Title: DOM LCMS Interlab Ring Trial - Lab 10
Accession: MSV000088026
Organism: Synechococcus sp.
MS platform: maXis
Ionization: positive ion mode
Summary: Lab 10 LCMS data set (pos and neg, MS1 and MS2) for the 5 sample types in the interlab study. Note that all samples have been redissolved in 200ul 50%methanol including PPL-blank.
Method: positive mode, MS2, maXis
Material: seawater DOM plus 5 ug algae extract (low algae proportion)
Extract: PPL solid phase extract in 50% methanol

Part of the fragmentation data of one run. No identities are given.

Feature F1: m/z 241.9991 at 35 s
strong (>30%): 153.008 162.994 190.988 218.982
medium (5-30%): 144.982 155.007 163.994 172.977 174.969 181.004 182.993 191.989 192.982 210.987

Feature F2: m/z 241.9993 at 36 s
strong (>30%): 153.008 162.993 190.989 218.983
medium (5-30%): 154.010 154.967 163.994 164.992 166.998 172.978 182.962 192.983 210.988 219.985

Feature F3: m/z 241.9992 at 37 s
strong (>30%): 153.009 162.994 163.994 190.987 210.988 218.985
medium (5-30%): 144.982 154.966 155.006 172.977 174.965 181.004 191.989 192.979

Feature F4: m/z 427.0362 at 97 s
strong (>30%): 269.113 271.128 427.034
medium (5-30%): 152.071 166.047 197.056 209.092 212.053 223.068 225.088 239.101 270.114 285.109 299.122

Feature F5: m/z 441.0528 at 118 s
strong (>30%): 283.129 285.145 441.050
medium (5-30%): 168.066 211.073 223.108 255.133 258.096 267.134 271.094 284.132 286.145 299.123 313.139

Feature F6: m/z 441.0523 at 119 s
strong (>30%): 283.129 285.144 441.053
medium (5-30%): 147.043 197.090 203.071 223.108 227.104 243.101 284.133 300.124 309.072 313.141 359.117

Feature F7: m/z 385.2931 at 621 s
strong (>30%): 385.291
medium (5-30%): 147.115 149.131 161.095 161.130 171.118 173.133 179.140

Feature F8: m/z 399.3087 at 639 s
strong (>30%): 399.308
medium (5-30%): 145.100 149.131 155.105 165.126
weak (<5%): 163.112 163.148 167.142 175.110 217.200 221.190

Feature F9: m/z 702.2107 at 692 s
strong (>30%): 223.063 355.069 359.028 371.099 429.090
medium (5-30%): 281.052 297.082 299.060 341.018 356.069 360.028 372.102 430.088 445.118

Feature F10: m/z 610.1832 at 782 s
strong (>30%): 239.094 355.069 356.069
medium (5-30%): 149.045 167.054 221.084 281.049 285.009 286.009 299.061 300.061 357.069 373.080 418.994

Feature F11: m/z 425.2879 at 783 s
strong (>30%): 162.998 425.286
medium (5-30%): 250.990

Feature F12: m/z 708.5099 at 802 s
strong (>30%): 551.327 607.390 608.397 663.452 664.457
medium (5-30%): 495.264 496.267 552.331 609.401
weak (<5%): 665.456

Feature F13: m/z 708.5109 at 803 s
strong (>30%): 551.327 607.389 608.393 663.451
medium (5-30%): 495.265 552.334 609.396 664.455
weak (<5%): 496.267 553.341

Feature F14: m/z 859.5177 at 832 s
strong (>30%): 615.495 631.488 632.493 841.509 842.512
medium (5-30%): 313.275 579.280 603.280 616.498 619.275 620.279 633.495 843.514 857.501

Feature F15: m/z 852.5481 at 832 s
strong (>30%): 313.274 591.498
medium (5-30%): 263.237 279.231 337.273 353.269 354.272 465.252 539.288 575.503 592.502
weak (<5%): 314.277 331.283 593.503
